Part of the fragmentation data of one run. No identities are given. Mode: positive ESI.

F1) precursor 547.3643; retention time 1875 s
#peak_mz	I
529.444	100
487.272	44
530.452	44
489.350	27
528.484	20
459.428	18
511.554	17
501.507	17
164.877	11
473.341	10
488.382	10
485.531	9
490.181	8
461.362	8
262.939	7
471.427	7
510.771	7
445.371	6
525.122	6
431.384	6
229.204	6
265.261	6
341.193	6
417.428	5
241.084	5
428.329	5
447.531	5
491.543	4
469.461	4
503.445	4
515.672	4
249.182	4
519.731	4
215.129	4
516.411	4
457.340	4

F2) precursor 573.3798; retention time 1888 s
#peak_mz	I
555.483	100
515.372	42
513.400	31
379.282	19
554.569	17
556.438	17
488.520	13
516.178	13
369.406	11
529.814	10
311.212	9
497.428	8
441.318	8
564.870	8
537.571	8
440.172	8
474.374	7
491.262	7
531.410	7
442.864	7
487.659	7
291.117	7
473.394	6
372.973	6
536.498	6
527.551	6
499.611	6
253.216	6
399.300	6
427.373	5
433.372	5
215.153	5
485.480	5
385.348	5
393.195	5
426.417	5

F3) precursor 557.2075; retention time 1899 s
#peak_mz	I
540.216	100
539.487	61
340.009	30
538.371	23
357.378	20
183.164	13
497.297	9
499.387	8
495.587	8
515.284	6
525.510	6
549.244	6
324.796	5
475.392	4
479.477	4
540.831	4
471.571	4
548.243	4
259.033	3
377.190	3
459.753	3
498.675	3
501.433	3
529.467	3
457.331	3
494.525	3
400.344	3
414.252	3
452.362	2
359.255	2
527.546	2
513.277	2
206.863	2
369.219	2
511.574	2
472.392	2

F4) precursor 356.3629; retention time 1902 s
#peak_mz	I
338.339	100
310.325	21
339.327	18
324.389	8
296.292	8
300.233	7
295.359	6
320.289	6
297.283	6
90.047	6
321.291	5
340.268	4
314.261	4
272.050	3
268.297	3
279.213	3
271.225	3
255.265	3
311.385	3
277.241	3
104.118	3
123.083	3
287.327	3
282.193	2
155.020	2
292.257	2
109.990	2
227.088	2
298.205	2
251.008	2
198.255	2
312.367	2
181.023	2
225.036	2

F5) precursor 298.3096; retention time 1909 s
#peak_mz	I
280.326	100
281.318	85
256.287	74
74.109	24
270.250	18
263.210	15
262.261	15
241.287	12
239.145	10
194.178	7
183.235	7
244.017	6
141.101	6
175.101	6
165.045	6
129.956	6
240.136	5
138.965	5
257.036	5
107.067	4
168.173	4
116.087	4
181.064	4
242.244	4
196.120	4

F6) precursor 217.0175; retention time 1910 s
#peak_mz	I
157.019	100
173.096	66
199.142	64
155.008	60
157.957	24
175.083	22
189.060	12
176.045	11
133.119	10
135.092	8
171.197	8
114.979	7
161.045	5
198.223	5
105.024	4
200.034	4
121.031	4
147.176	4
69.028	3
95.034	3
143.087	3
110.916	3
174.131	3
116.050	3
190.076	2
161.989	2

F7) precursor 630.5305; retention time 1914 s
#peak_mz	I
518.458	100
519.465	64
476.491	27
475.456	9
364.308	4
502.605	4
477.561	4
363.314	4
613.533	3
612.511	3
615.703	3
545.019	2

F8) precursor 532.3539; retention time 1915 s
#peak_mz	I
515.460	100
514.459	98
476.367	92
474.452	38
475.501	35
472.535	23
447.152	23
420.453	15
451.116	13
513.498	13
448.072	11
418.114	11
497.420	9
496.453	8
473.350	8
489.486	8
523.742	8
370.246	8
469.258	7
466.564	7
498.658	6
445.756	6
487.567	6
470.423	6
437.448	6
411.469	6
226.019	5
262.208	5
503.689	5
450.279	5
355.088	5
385.240	5
314.250	5
486.492	4
312.168	4
305.333	4

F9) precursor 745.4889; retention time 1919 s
#peak_mz	I
219.175	100
184.073	42
193.102	21
745.484	11
117.070	9
163.111	9
128.954	7
185.079	5
673.595	4
552.357	4
704.383	4
206.978	3
275.708	3
228.265	3
605.201	3
676.848	3
680.514	3
654.452	3
521.837	3
521.795	3

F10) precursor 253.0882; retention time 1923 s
#peak_mz	I
235.146	100
211.048	64
194.977	48
192.983	34
236.144	24
59.036	23
196.168	13
217.200	11
225.150	9
169.018	9
151.085	8
123.112	7
138.042	6
165.171	5
177.132	5
193.999	4
139.092	4
197.177	4
108.992	4
207.214	4
178.131	4
81.087	3
171.170	3
57.976	2
179.209	2
114.917	2
156.127	2
175.113	2
113.148	2
155.095	2
192.196	2

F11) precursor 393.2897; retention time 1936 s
#peak_mz	I
149.986	100
148.977	100
281.174	97
280.191	71
375.385	61
150.968	58
335.365	31
166.991	24
167.976	23
376.315	23
113.078	22
279.078	22
71.013	22
168.977	21
114.150	16
263.210	15
262.172	12
357.402	11
333.348	7
109.128	7
71.978	5
261.131	5
337.278	5
123.133	4
374.328	3
317.378	3
205.201	3
115.126	3
165.176	3
291.312	2
137.109	2
183.184	2
155.007	2
309.295	2
231.206	2
331.335	2

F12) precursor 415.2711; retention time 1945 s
#peak_mz	I
302.145	100
415.273	65
301.141	47
189.016	15
190.019	9
303.147	9
171.005	9
172.009	4

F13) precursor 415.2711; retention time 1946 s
#peak_mz	I
302.115	100
301.104	49
303.184	16
397.322	6
171.006	4
188.928	3
171.984	3

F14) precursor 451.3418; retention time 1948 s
#peak_mz	I
433.430	100
434.504	22
391.462	14
415.509	13
378.411	11
392.463	10
395.120	9
367.271	8
409.369	7
393.322	6
389.327	5
151.110	4
369.421	4
249.282	4
390.390	3
365.917	3
394.218	3
154.966	3
361.067	3
377.396	3
255.163	3
363.425	3
247.203	3
123.122	3
179.208	3
153.152	3
148.973	3
271.342	3
195.142	3
267.216	2
319.321	2
337.390	2
329.278	2
269.263	2
407.431	2
275.201	2

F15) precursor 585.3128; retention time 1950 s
#peak_mz	I
195.048	100
567.516	83
413.316	48
568.406	43
529.425	37
525.513	27
500.251	21
527.409	21
566.734	19
403.323	18
511.366	15
541.367	13
501.212	13
549.619	12
373.347	11
383.311	11
503.309	10
405.683	10
241.057	10
526.499	9
569.260	9
557.537	9
304.335	8
442.047	8
463.405	8
473.270	8
469.186	8
415.506	8
510.664	7
523.553	7
194.107	7
311.308	7
470.220	7
576.542	7
312.293	7
538.562	7

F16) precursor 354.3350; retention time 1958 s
#peak_mz	I
102.985	100
175.122	59
270.311	36
337.359	26
87.983	15
318.339	9
309.184	6
294.006	5
192.220	4
123.053	3
285.089	2
213.236	2
119.040	2
269.071	2
191.132	2
194.244	2
271.329	2
100.074	2
124.093	2
327.380	2

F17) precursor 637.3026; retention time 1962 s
#peak_mz	I
581.243	100
525.180	39
393.087	17
637.305	13
337.023	6
469.118	4

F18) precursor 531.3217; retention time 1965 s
#peak_mz	I
292.202	100
363.168	73
419.199	68
307.110	47
512.421	25
293.205	15
209.128	15
307.073	14
213.031	13
456.358	12
513.424	9
251.046	7
446.374	6
475.259	5
128.954	4
218.129	4
457.362	4
208.144	4
447.358	3
345.125	3
269.095	2

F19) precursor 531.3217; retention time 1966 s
#peak_mz	I
475.329	100
419.226	13
513.509	11
292.281	7
512.524	6
474.713	5
293.302	2

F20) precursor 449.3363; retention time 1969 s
#peak_mz	I
431.404	100
389.380	33
393.236	14
421.439	14
432.411	11
373.374	10
413.439	9
391.441	8
403.400	7
327.265	6
405.288	6
375.386	6
109.069	5
137.002	5
351.230	5
195.208	4
163.078	4
367.019	4
123.162	4
263.247	4
387.392	4
293.311	3
237.200	3
335.222	3
395.310	3
337.214	3
149.049	3
407.361	3
121.045	3
167.134	3
414.304	3
110.981	3
333.288	3
417.431	2
353.351	2
404.238	2

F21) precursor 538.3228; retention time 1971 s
#peak_mz	I
477.272	100
538.325	94
167.980	45
104.107	34
184.073	7
495.281	6
419.851	2

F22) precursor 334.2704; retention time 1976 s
#peak_mz	I
316.304	100
250.155	22
325.839	19
299.236	14
317.306	14
222.010	13
134.006	13
274.034	13
191.118	9
240.124	7
247.077	7
293.215	7
111.046	7
95.065	7
206.085	6
164.077	6
204.113	5
228.271	5
97.018	5
308.813	5
291.028	5
128.981	5
319.337	5
251.935	5
127.003	5
278.180	4
121.160	4
153.029	4
260.073	4
288.336	4
249.145	4
270.194	3
275.301	3
136.920	3
256.138	3
277.303	3

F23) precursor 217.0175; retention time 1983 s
#peak_mz	I
157.101	100
199.085	79
173.096	65
155.143	42
175.973	15
129.036	10
114.122	9
175.098	9
161.056	7
115.020	6
202.030	5
157.969	5
119.147	4
188.106	4
95.105	3
189.066	3
199.939	3
147.175	2
57.047	2

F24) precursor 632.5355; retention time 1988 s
#peak_mz	I
519.488	100
520.481	34
518.500	24
477.498	20
476.495	19
475.487	5
364.342	4
478.481	4
616.612	3
363.291	3
559.628	3
502.480	2

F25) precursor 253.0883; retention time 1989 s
#peak_mz	I
235.110	100
210.992	61
194.987	56
192.953	39
59.047	28
196.172	17
151.054	12
236.156	11
178.143	8
138.082	7
194.086	7
207.155	6
168.134	6
155.059	5
179.082	5
169.035	5
197.082	5
97.061	4
223.087	4
174.108	4
137.132	4
189.176	3
174.954	3
167.088	3
225.204	3
165.103	3
142.980	3
221.159	3
153.002	3
70.982	3
135.064	3
81.037	2
209.084	2
83.074	2
139.133	2
176.156	2

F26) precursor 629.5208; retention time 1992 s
#peak_mz	I
518.448	100
476.452	23
475.463	16
517.586	14
363.285	6
558.502	4
501.462	3
615.540	3
543.492	3
431.377	3
364.256	3

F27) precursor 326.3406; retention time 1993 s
#peak_mz	I
267.216	100
308.282	24
284.291	13
249.283	10
97.043	6
137.114	6
309.239	5
256.194	5
265.979	5
251.070	4
83.092	4
290.314	4
111.107	4
307.311	4
298.367	3
123.059	3
165.131	3
125.106	3
250.233	2
191.215	2
109.053	2
291.225	2
95.132	2

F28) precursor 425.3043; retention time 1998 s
#peak_mz	I
369.235	100
407.437	42
341.234	18
365.281	14
313.167	12
408.316	11
389.345	7
406.464	6
370.280	5
267.156	5
397.358	5
301.207	4
352.343	4
383.278	4
351.199	4
379.356	3
353.430	3
319.386	3
219.169	3
285.314	3
284.229	3
339.376	3
416.321	3
323.213	3
368.122	3
343.095	2
255.228	2

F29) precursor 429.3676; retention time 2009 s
#peak_mz	I
341.051	100
411.395	97
318.949	81
174.141	53
412.490	37
371.174	25
359.161	24
342.053	19
320.010	14
402.007	14
369.389	13
360.125	12
244.295	12
420.512	8
209.012	8
387.386	8
307.302	7
373.320	7
160.177	7
393.384	6
275.315	6
355.282	6
245.277	6
271.295	6
123.115	6
223.227	6
289.218	5
383.466	5
394.416	5
327.171	5
233.187	5
343.030	5
215.206	5
388.348	4
189.119	4
410.447	4

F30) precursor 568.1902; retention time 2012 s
#peak_mz	I
519.195	100
371.129	35
550.519	10
551.512	7
507.581	7
549.628	7
503.155	5
518.257	4
508.528	3
281.039	3
482.859	3
533.570	2

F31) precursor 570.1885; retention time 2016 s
#peak_mz	I
521.220	100
373.151	35
553.506	31
551.548	20
552.503	17
371.142	12
520.589	10
372.156	8
511.651	7
485.273	7
505.310	6
510.273	5
514.440	5
527.579	4
535.127	4
534.084	4
357.117	4
440.432	3
309.941	2
509.428	2
237.194	2
387.143	2
303.291	2
297.110	2
377.394	2
512.511	2
282.234	2

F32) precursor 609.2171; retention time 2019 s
#peak_mz	I
591.542	100
592.515	49
590.651	31
549.518	28
525.150	24
507.473	21
553.458	21
573.455	20
550.834	18
355.108	17
551.682	13
415.080	11
524.166	11
375.231	11
537.583	8
545.921	7
572.651	7
393.259	7
311.321	7
552.469	7
527.513	7
435.439	6
489.284	6
567.128	6
534.441	6
184.810	6
569.363	6
475.547	6
597.854	6
543.711	5
490.131	5
556.151	5
555.483	5
491.515	5
282.010	5
517.630	5

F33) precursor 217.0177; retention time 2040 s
#peak_mz	I
157.071	100
173.078	61
199.073	44
155.103	33
157.974	14
175.098	12
115.097	10
135.025	8
121.125	7
83.100	6
114.135	6
111.032	4
119.091	4
198.190	4
189.140	4
99.024	3
141.124	3
144.001	3
147.106	3
140.085	2

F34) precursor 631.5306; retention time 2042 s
#peak_mz	I
631.531	100
518.402	17
519.404	14
476.403	9
432.339	6
477.406	3
475.399	3
433.342	3
431.337	3
544.466	2
545.466	2
517.398	2
616.508	1
454.973	1
558.481	1
501.415	1
462.338	1
488.399	1
363.272	1
615.505	1
364.280	1
557.472	1

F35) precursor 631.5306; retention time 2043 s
#peak_mz	I
518.477	100
519.466	80
476.479	25
432.387	14
475.490	12
517.508	12
544.547	10
477.442	10
433.392	10
545.553	7
431.503	6
489.436	5
613.541	5
520.516	5
364.303	4
363.314	4
488.469	4
501.496	3
558.614	3
615.656	3
462.468	3
365.298	3
463.424	3

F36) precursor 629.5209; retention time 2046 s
#peak_mz	I
629.523	100
517.398	36
431.337	19
475.400	8
543.462	8
461.335	3
487.400	3
614.500	2
363.275	2
557.479	1
500.407	1

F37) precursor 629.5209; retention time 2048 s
#peak_mz	I
517.401	100
431.350	27
543.491	15
487.420	10
475.416	9
461.338	6
364.287	4
599.511	2

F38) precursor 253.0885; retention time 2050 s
#peak_mz	I
235.173	100
195.050	61
211.073	56
193.040	44
196.207	21
207.238	17
59.088	15
236.200	12
217.169	9
169.055	8
199.041	7
178.138	7
177.061	6
197.174	6
151.161	6
175.065	5
165.086	5
142.173	5
111.016	5
179.169	5
123.094	5
181.168	4
153.199	4
192.111	4
221.155	4
209.206	4
140.090	4
139.021	3
225.178	3
234.275	3
81.065	3
143.043	3
127.007	3
109.042	3
95.086	2
99.067	2

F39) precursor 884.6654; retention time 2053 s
#peak_mz	I
227.099	100
621.549	20
286.980	14
359.206	6
797.623	3
867.690	3
271.187	3

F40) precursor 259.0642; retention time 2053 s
#peak_mz	I
259.065	100
217.018	8
156.961	6
114.914	5
241.121	2
248.721	2
133.085	2
188.109	1
175.947	1

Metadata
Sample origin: Homo sapiens
Mass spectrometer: LTQ Orbitrap Velos
Preparation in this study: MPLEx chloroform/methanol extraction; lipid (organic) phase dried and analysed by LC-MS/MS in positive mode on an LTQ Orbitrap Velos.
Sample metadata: material: Calu-3 2B4 cells; method: lipidomics, positive mode; treatment: MERS-CoV delta4b mutant infection; time: 12 hours
Data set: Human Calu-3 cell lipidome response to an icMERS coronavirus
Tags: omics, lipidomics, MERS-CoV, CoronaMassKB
